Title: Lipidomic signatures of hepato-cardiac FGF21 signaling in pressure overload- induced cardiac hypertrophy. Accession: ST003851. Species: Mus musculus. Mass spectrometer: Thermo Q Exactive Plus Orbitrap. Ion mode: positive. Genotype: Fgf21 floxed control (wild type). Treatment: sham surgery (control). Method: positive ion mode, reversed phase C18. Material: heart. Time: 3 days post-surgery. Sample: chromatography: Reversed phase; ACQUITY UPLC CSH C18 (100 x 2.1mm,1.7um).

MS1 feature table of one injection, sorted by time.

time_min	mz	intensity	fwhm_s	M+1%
18.84	442.316	9.0e4	138	-
18.84	548.343	8.0e4	113	-
18.84	392.228	6.9e4	119	-
18.85	516.332	2.5e5	154	-
18.85	476.322	2.3e5	222	-
18.85	386.290	1.3e5	163	-
18.85	634.453	1.2e5	151	-
18.85	290.159	1.2e5	163	-
18.85	227.128	1.1e5	161	-
18.85	263.081	9.9e4	41	-
18.85	392.287	9.6e4	133	-
18.85	167.107	9.3e4	135	-
18.85	308.185	7.5e4	135	-
18.85	446.348	7.4e4	111	-
18.85	177.127	7.1e4	117	-
18.85	490.374	7.0e4	70	-
18.85	364.269	6.9e4	101	-
18.87	338.341	4.5e5	86	24
18.87	341.304	1.6e5	178	-
18.87	445.120	8.8e4	12	-
18.87	237.148	8.7e4	125	-
18.87	348.201	8.0e4	126	-
18.87	227.200	7.7e4	120	-
18.87	610.541	7.0e4	139	-
18.88	647.459	2.2e5	154	44
18.88	226.180	1.8e5	181	-
18.88	617.467	1.1e5	147	-
18.88	432.238	9.6e4	153	-
18.88	165.091	9.0e4	132	-
18.88	699.596	7.8e4	95	-
18.88	590.390	7.7e4	116	-
18.88	419.283	7.5e4	116	-
18.88	604.406	7.4e4	117	-
18.88	371.101	7.2e4	11	-
18.88	304.175	7.1e4	126	-
18.89	239.225	5.6e5	112	-
18.89	484.384	4.1e5	175	-
18.89	228.105	2.3e5	70	-
18.89	400.269	1.6e5	168	-
18.89	370.258	1.5e5	183	-
18.89	562.359	9.2e4	123	-
18.89	792.570	8.8e4	119	-
18.89	406.244	7.4e4	101	-
18.91	225.209	1.4e6	112	12
18.91	211.193	1.4e6	124	11
18.91	446.311	3.3e5	190	24
18.91	460.327	2.1e5	168	-
18.91	241.222	2.0e5	121	-
18.91	748.542	1.5e5	171	-
18.91	384.274	1.0e5	153	-
18.91	418.243	8.1e4	132	-
18.92	414.285	1.2e5	167	-
18.92	329.105	8.4e4	22	-
18.94	660.490	2.6e5	181	33
18.94	272.258	1.2e5	165	-
18.94	487.359	9.2e4	136	-
18.95	167.118	3.6e5	237	-
18.95	230.248	3.2e5	231	-
18.95	286.310	2.6e5	171	-
18.95	369.428	2.1e5	216	-
18.95	429.289	2.0e5	10	-
18.95	443.305	2.0e5	8	-
18.95	185.165	1.3e5	9	-
18.95	195.186	1.0e5	150	-
18.95	415.274	9.9e4	14	-
18.95	169.133	9.8e4	156	-
18.95	157.170	9.7e4	18	-
18.95	678.479	9.2e4	134	-
18.95	298.222	9.1e4	38	-
18.95	705.519	8.3e4	116	-
18.97	346.310	1.1e6	5	23
18.97	514.535	1.0e6	9	34
18.97	486.503	9.8e5	5	32
18.97	458.472	6.7e5	5	30
18.97	473.264	5.2e5	5	29
18.97	374.341	4.7e5	5	24
18.97	348.326	4.0e5	5	20
18.97	242.284	3.6e5	163	-
18.97	270.315	2.5e5	220	-
18.97	176.128	2.4e5	13	-
18.97	298.346	2.4e5	5	-
18.97	326.378	2.4e5	5	-
18.97	258.279	2.2e5	230	-
18.97	550.629	1.9e5	63	39
18.97	376.357	1.7e5	5	-
18.97	346.347	1.4e5	100	-
18.97	343.295	1.4e5	5	-
18.97	377.228	1.1e5	4	-
18.97	245.165	9.8e4	126	-
18.97	476.306	9.7e4	9	-
18.97	243.019	8.5e4	9	-
18.97	300.326	8.4e4	4	-
18.97	400.378	8.2e4	110	-
18.97	342.248	7.9e4	6	-
18.97	402.358	7.9e4	5	-
18.97	276.268	7.8e4	4	-
18.98	542.566	3.3e5	8	33
18.98	284.331	2.9e5	6	-
18.98	180.102	2.8e5	8	-
18.98	228.268	2.3e5	6	-
